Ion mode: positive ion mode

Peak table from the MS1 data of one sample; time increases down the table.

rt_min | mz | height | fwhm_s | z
3.08 | 616.088 | 1.2e2 | 2 | -
3.08 | 114.038 | 1.1e2 | 3 | -
3.08 | 765.164 | 7.9e1 | 2 | -
3.08 | 182.049 | 7.6e1 | 3 | -
3.08 | 196.050 | 5.7e1 | 5 | -
3.08 | 397.019 | 5.5e1 | 3 | -
3.08 | 914.066 | 5.5e1 | 2 | -
3.08 | 358.097 | 5.3e1 | 5 | -
3.08 | 448.014 | 5.0e1 | 3 | -
3.08 | 460.011 | 4.6e1 | 3 | -
3.08 | 640.061 | 4.1e1 | 3 | -
3.08 | 817.086 | 3.8e1 | 3 | -
3.08 | 422.062 | 3.2e1 | 2 | -
3.08 | 617.083 | 3.1e1 | 2 | -
3.08 | 656.028 | 3.0e1 | 3 | -
3.08 | 314.949 | 3.0e1 | 3 | -
3.09 | 344.103 | 8.7e1 | 3 | -
3.09 | 479.983 | 4.4e1 | 5 | -
3.10 | 313.935 | 4.8e1 | 3 | -
3.15 | 334.038 | 1.0e2 | 3 | -
3.15 | 117.092 | 5.0e1 | 2 | -
3.15 | 379.073 | 4.7e1 | 2 | -
3.16 | 250.150 | 3.6e1 | 4 | -
3.21 | 193.051 | 9.1e1 | 2 | -
3.23 | 191.038 | 1.0e2 | 3 | -
3.24 | 158.082 | 3.4e1 | 3 | -
3.24 | 110.019 | 2.9e1 | 9 | -
3.25 | 128.953 | 7.5e1 | 15 | -
3.26 | 102.015 | 3.7e1 | 15 | -
3.31 | 111.982 | 3.5e1 | 3 | -
3.31 | 130.010 | 6.0e1 | 14 | -
3.32 | 283.179 | 3.8e1 | 3 | -
3.34 | 998.103 | 3.1e1 | 3 | -
3.35 | 942.186 | 1.2e2 | 3 | -
3.35 | 907.283 | 1.1e2 | 2 | 1
3.35 | 871.104 | 1.1e2 | 4 | -
3.35 | 737.216 | 1.1e2 | 3 | -
3.35 | 184.117 | 1.0e2 | 3 | -
3.35 | 865.234 | 9.1e1 | 2 | -
3.35 | 239.050 | 7.3e1 | 3 | -
3.35 | 753.088 | 6.6e1 | 2 | -
3.35 | 185.124 | 5.4e1 | 3 | -
3.35 | 916.157 | 4.4e1 | 4 | -
3.35 | 968.094 | 3.5e1 | 3 | -
3.35 | 709.067 | 3.3e1 | 3 | -
3.36 | 449.067 | 1.0e2 | 4 | -
3.36 | 336.120 | 1.0e2 | 2 | -
3.36 | 950.055 | 8.7e1 | 3 | 1
3.36 | 203.132 | 7.8e1 | 5 | -
3.36 | 1265.252 | 7.7e1 | 3 | -
3.36 | 401.103 | 7.1e1 | 3 | -
3.36 | 996.119 | 5.5e1 | 3 | -
3.36 | 943.204 | 4.4e1 | 3 | -
3.36 | 873.103 | 4.2e1 | 2 | -
3.36 | 352.100 | 3.9e1 | 6 | -
3.36 | 204.126 | 3.5e1 | 3 | -
3.36 | 407.071 | 3.2e1 | 3 | -
3.36 | 914.160 | 3.1e1 | 3 | -
3.36 | 162.040 | 3.1e1 | 3 | -
3.37 | 259.126 | 6.1e1 | 3 | -
3.37 | 131.072 | 6.0e1 | 5 | -
3.37 | 189.051 | 5.2e1 | 4 | -
3.37 | 351.105 | 5.1e1 | 4 | -
3.37 | 367.100 | 3.6e1 | 6 | -
3.37 | 393.071 | 8.5e1 | 6 | -
3.37 | 367.093 | 4.3e1 | 5 | -
3.37 | 506.982 | 3.2e1 | 5 | -
3.38 | 487.021 | 3.6e1 | 4 | -
3.39 | 193.052 | 6.7e1 | 2 | -
3.42 | 225.078 | 5.5e1 | 2 | -
3.43 | 440.040 | 5.2e1 | 4 | -
3.43 | 125.026 | 3.6e1 | 4 | -
3.53 | 186.961 | 7.9e1 | 8 | -
3.53 | 130.012 | 4.6e1 | 3 | -
3.53 | 102.014 | 4.2e1 | 19 | -
3.54 | 182.977 | 2.9e1 | 5 | -
3.55 | 757.220 | 7.0e1 | 3 | 1
3.55 | 111.983 | 3.5e1 | 13 | -
3.69 | 125.025 | 3.6e1 | 3 | -
3.70 | 130.163 | 2.9e1 | 4 | -
3.74 | 422.143 | 7.0e1 | 4 | -
3.74 | 207.067 | 5.0e1 | 6 | -
3.75 | 440.152 | 1.1e2 | 4 | 1
3.75 | 194.070 | 5.4e1 | 3 | -
3.75 | 356.116 | 3.7e1 | 4 | -
3.75 | 385.063 | 3.9e1 | 2 | -
3.75 | 400.007 | 3.6e1 | 5 | -
3.75 | 311.077 | 3.4e1 | 3 | -
3.76 | 369.113 | 8.4e1 | 4 | -
3.80 | 154.991 | 3.4e1 | 4 | -
3.82 | 174.972 | 6.5e1 | 4 | -
3.83 | 826.173 | 1.1e2 | 3 | -
3.83 | 1059.256 | 8.7e1 | 2 | -
3.83 | 773.255 | 7.4e1 | 2 | -
3.83 | 602.105 | 6.3e1 | 3 | 1
3.83 | 405.164 | 5.4e1 | 3 | -
3.83 | 369.121 | 5.2e1 | 3 | -
3.83 | 829.190 | 4.7e1 | 3 | -
3.83 | 325.116 | 3.5e1 | 4 | -
3.83 | 672.128 | 3.2e1 | 3 | -
